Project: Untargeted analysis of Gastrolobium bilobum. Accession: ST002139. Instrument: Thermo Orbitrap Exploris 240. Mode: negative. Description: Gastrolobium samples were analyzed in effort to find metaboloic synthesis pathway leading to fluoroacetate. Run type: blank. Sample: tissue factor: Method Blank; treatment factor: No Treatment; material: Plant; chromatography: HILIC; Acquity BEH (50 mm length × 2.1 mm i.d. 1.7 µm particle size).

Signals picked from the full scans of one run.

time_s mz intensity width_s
171 161.046 3.8e4 1
171 191.932 8.6e4 7
171 178.865 5.9e4 6
171 155.897 4.2e4 2
171 338.860 5.1e4 10
171 100.905 5.6e4 1
171 180.968 4.1e4 2
171 467.820 3.2e4 1
171 68.996 1.2e5 5
171 586.819 3.5e4 1
171 226.966 2.8e4 1
172 234.761 4.3e4 5
172 384.846 4.1e4 1
172 191.020 3.7e4 1
172 227.059 8.0e4 5
172 321.889 3.9e4 5
172 135.043 3.5e4 1
172 334.824 3.5e4 1
172 82.972 3.2e4 1
172 182.860 2.8e4 3
172 408.823 4.2e4 2
172 160.038 3.9e4 3
172 387.842 3.6e4 6
172 182.999 1.2e5 4
172 376.813 5.3e4 1
172 79.018 3.7e4 3
172 256.947 2.7e4 1
173 145.931 5.1e4 1
173 121.039 3.7e4 2
173 234.832 3.0e4 1
173 102.902 2.8e4 2
173 328.827 1.2e5 9
173 203.075 3.3e4 1
173 91.011 5.8e4 2
173 224.803 4.9e4 3
173 282.884 4.6e4 1
173 230.766 4.3e4 3
173 232.932 4.1e4 3
173 384.846 4.0e4 1
174 102.949 1.4e5 7
174 187.942 4.8e4 14
174 318.891 3.6e4 1
174 164.836 3.3e4 1
174 195.895 5.0e4 5
174 134.988 4.4e4 3
174 182.860 3.9e4 1
174 308.864 9.7e4 12
174 100.905 6.1e4 2
174 150.983 5.2e4 4
174 192.933 5.1e4 2
174 227.057 7.9e4 2
174 112.015 3.5e4 1
174 181.977 1.2e5 7
174 210.950 9.9e4 6
174 66.010 9.5e4 4
174 80.002 5.3e4 1
174 192.928 3.4e4 3
175 182.980 1.5e5 2
175 196.894 4.4e4 7
175 100.905 5.5e4 1
175 128.960 3.9e4 1
175 192.890 3.6e4 1
175 257.955 1.1e5 4
175 212.882 5.8e4 12
175 184.890 4.6e4 3
175 207.931 8.1e4 5
175 232.960 3.8e4 3
175 349.867 3.4e4 3
175 306.938 2.2e5 14
175 482.789 7.0e4 7
176 161.884 6.2e4 3
176 100.905 4.5e4 2
176 205.924 4.2e4 1
176 187.889 3.7e4 1
176 173.926 3.3e4 1
176 96.970 7.8e4 7
176 191.020 5.4e4 1
176 136.984 5.3e4 10
176 120.032 1.9e5 3
176 258.951 1.7e5 5
176 307.856 7.9e4 7
176 318.798 6.2e4 7
176 182.999 1.5e5 4
176 353.849 1.1e5 9
176 184.950 9.4e4 6
176 227.054 8.8e4 1
176 337.861 8.0e4 7
176 182.972 5.0e4 1
176 114.990 3.6e4 2
176 234.832 2.8e4 1
176 102.949 1.7e5 9
176 144.894 4.5e4 4
177 366.984 7.7e4 9
177 208.977 6.8e4 7
177 207.976 1.9e5 8
177 298.835 6.2e4 10
177 232.932 4.5e4 1
177 231.955 7.6e4 7
177 280.938 1.1e5 10
177 227.058 9.7e4 3
177 179.981 7.8e4 5
177 258.959 7.3e4 8
177 289.937 3.7e4 3
177 166.994 1.3e5 24
177 184.993 1.2e5 13
177 80.002 6.6e4 2
177 100.905 5.0e4 2
177 297.985 4.7e4 2
177 90.028 3.2e4 1
177 210.984 1.1e5 11
177 316.801 8.9e4 6
178 232.952 9.1e4 8
178 178.949 4.3e4 1
178 252.996 3.9e4 1
178 202.961 3.8e4 2
178 172.830 3.7e4 1
178 346.978 1.5e5 12
178 227.054 8.4e4 1
178 128.975 8.1e4 4
178 247.960 4.4e4 2
178 199.007 3.3e4 1
178 344.979 3.3e4 1
178 205.923 3.2e4 1
178 178.904 5.9e4 4
178 226.801 5.1e4 2
178 178.865 4.4e4 1
178 224.909 1.9e5 10
178 338.860 5.3e4 1
179 188.888 3.9e4 3
179 173.926 2.8e4 1
179 215.868 4.5e4 2
179 187.942 4.3e4 1
179 191.855 3.3e4 1
179 232.764 8.1e4 2
179 230.766 6.9e4 8
179 229.874 5.7e4 8
179 304.914 4.5e4 2
179 155.897 4.0e4 3
179 161.046 3.8e4 2
179 113.989 1.3e5 23
179 227.894 5.5e4 4
179 100.905 6.1e4 1
179 150.983 3.8e4 2
179 476.776 6.8e4 15
179 178.865 5.4e4 1
179 216.877 4.0e4 4
180 231.955 7.4e4 1
180 68.996 1.7e5 9
180 195.895 5.2e4 8
180 335.891 4.7e4 7
180 232.932 4.4e4 2
180 135.042 4.1e4 2
180 340.836 8.6e4 8
180 163.025 7.9e4 15
180 164.928 3.3e4 2
180 87.009 1.4e5 28
180 229.937 3.9e4 1
180 194.989 3.8e4 3
180 324.835 3.1e4 1
180 228.979 9.3e4 5
180 178.949 4.3e4 1
180 146.962 4.1e4 2
181 100.905 6.4e4 2
181 79.018 4.4e4 1
181 349.867 5.0e4 2
181 265.851 4.2e4 2
181 147.019 3.2e4 1
181 189.858 2.2e5 16
181 214.880 1.2e5 9
181 191.855 5.2e4 8
181 338.860 3.8e4 3
181 227.060 8.2e4 4
181 228.982 6.3e4 1
181 180.979 4.6e4 2
181 387.842 4.7e4 3
181 112.015 5.8e4 1
181 155.897 4.5e4 4
181 168.875 3.8e4 4
181 191.932 7.6e4 1
181 271.166 4.7e4 4
181 318.798 4.4e4 3
182 196.894 6.5e4 2
182 203.075 3.9e4 1
182 182.999 1.4e5 1
182 234.761 7.0e4 4
182 180.862 5.6e4 3
182 61.989 3.7e4 2
182 404.846 1.3e5 16
182 215.868 5.1e4 1
182 297.985 4.3e4 2
182 256.921 3.1e4 1
182 75.009 1.8e5 48
182 170.833 5.8e4 4
182 190.888 5.6e4 2
182 335.891 5.0e4 1
182 224.803 8.8e4 4
182 182.980 1.5e5 1
182 172.830 5.3e4 2
182 229.874 5.0e4 2
182 304.915 3.5e4 1
